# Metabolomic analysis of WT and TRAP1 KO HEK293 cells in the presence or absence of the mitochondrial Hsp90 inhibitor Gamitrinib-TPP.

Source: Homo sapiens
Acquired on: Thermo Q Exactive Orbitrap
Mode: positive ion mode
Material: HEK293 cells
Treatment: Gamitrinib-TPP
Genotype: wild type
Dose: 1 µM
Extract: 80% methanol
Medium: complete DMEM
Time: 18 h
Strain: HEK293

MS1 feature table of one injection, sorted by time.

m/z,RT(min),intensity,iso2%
95.024,21.64,6.5e4,-
172.133,21.64,6.4e4,-
172.170,21.64,6.2e4,-
79.029,21.64,5.8e4,-
123.075,21.64,5.7e4,-
97.065,21.64,5.6e4,-
197.103,21.66,2.7e5,-
154.134,21.66,2.6e5,-
149.094,21.66,2.6e5,-
225.043,21.66,2.4e5,-
165.077,21.66,2.4e5,-
183.124,21.66,2.4e5,-
112.051,21.66,2.3e5,-
173.140,21.66,2.2e5,-
185.140,21.66,2.1e5,-
165.051,21.66,1.8e5,-
151.112,21.66,1.6e5,-
177.113,21.66,1.6e5,-
157.108,21.66,1.5e5,-
192.124,21.66,1.5e5,-
197.165,21.66,1.5e5,-
220.119,21.66,1.4e5,-
181.145,21.66,1.3e5,-
180.124,21.66,1.2e5,-
195.124,21.66,1.2e5,-
186.034,21.66,1.2e5,-
183.088,21.66,1.1e5,-
169.122,21.66,1.0e5,-
259.190,21.66,1.0e5,-
206.140,21.66,9.9e4,-
141.127,21.66,9.9e4,-
208.119,21.66,9.2e4,-
117.091,21.66,9.0e4,-
234.196,21.66,8.6e4,-
198.136,21.66,8.5e4,-
264.090,21.66,8.4e4,-
212.150,21.66,7.9e4,-
185.154,21.66,7.3e4,-
183.174,21.66,7.2e4,-
108.068,21.66,6.7e4,-
195.088,21.66,6.5e4,-
164.082,21.66,5.5e4,-
97.040,21.69,1.5e5,-
248.059,21.69,1.5e5,-
128.143,21.69,7.5e4,-
301.059,21.69,6.2e4,-
109.076,21.71,2.5e5,-
73.076,21.71,2.3e5,-
142.134,21.71,1.7e5,-
123.067,21.71,1.4e5,-
86.084,21.71,1.4e5,-
100.050,21.71,1.3e5,-
300.061,21.71,1.1e5,-
150.090,21.71,1.0e5,-
218.139,21.71,9.8e4,-
229.227,21.71,8.1e4,-
147.066,21.71,6.7e4,-
177.077,21.71,6.6e4,-
73.040,21.71,6.2e4,-
134.071,21.73,2.3e5,-
139.112,21.73,1.2e5,-
239.114,21.75,2.6e5,-
111.066,21.75,2.5e5,-
140.058,21.75,2.4e5,-
86.096,21.75,2.3e5,-
238.130,21.75,2.0e5,-
114.073,22.32,9.5e4,-
124.087,22.32,9.0e4,-
84.081,22.34,2.0e5,-
101.096,22.34,1.0e5,-
87.080,22.34,1.0e5,-
223.064,22.34,6.9e4,-
297.082,22.34,5.8e4,-
71.086,22.34,3.4e4,-
149.082,22.34,3.3e4,-
98.096,22.34,3.1e4,-
129.127,22.34,3.1e4,-
123.079,22.34,2.8e4,-
73.065,22.34,1.8e4,-
161.082,22.37,1.8e4,-
101.096,22.62,2.2e5,-
87.080,22.62,2.1e5,-
124.087,22.62,1.4e5,-
223.064,22.62,1.1e5,-
297.082,22.62,1.1e5,-
149.082,22.62,6.9e4,-
98.096,22.62,6.3e4,-
129.127,22.62,5.9e4,-
71.086,22.62,5.6e4,-
123.079,22.62,5.1e4,-
73.065,22.62,3.8e4,-
161.082,22.62,2.9e4,-
83.060,22.62,2.9e4,-
115.112,22.62,2.9e4,-
90.073,22.62,2.8e4,-
85.040,22.62,2.2e4,-
298.081,22.62,1.9e4,-
73.047,22.62,1.7e4,-
99.079,22.62,1.7e4,-
299.079,22.62,1.7e4,-
112.112,22.62,1.7e4,-
142.123,22.62,1.6e4,-
84.081,22.94,2.5e5,-
114.073,22.94,1.5e5,-
124.087,22.94,9.3e4,-
149.082,22.94,6.1e4,-
101.096,22.96,1.5e5,-
223.064,22.96,7.2e4,-
297.082,22.96,7.0e4,-
98.096,22.96,4.4e4,-
71.086,22.96,4.4e4,-
123.079,22.96,3.5e4,-
73.065,22.96,3.0e4,-
83.060,22.96,2.6e4,-
161.082,22.96,1.8e4,-
101.096,23.01,6.8e4,-
87.080,23.01,6.1e4,-
84.081,25.05,1.7e4,-
